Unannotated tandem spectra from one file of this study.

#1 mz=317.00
m/z,rel. int.
41.000,979
85.000,999
124.000,386
224.000,24
267.000,28
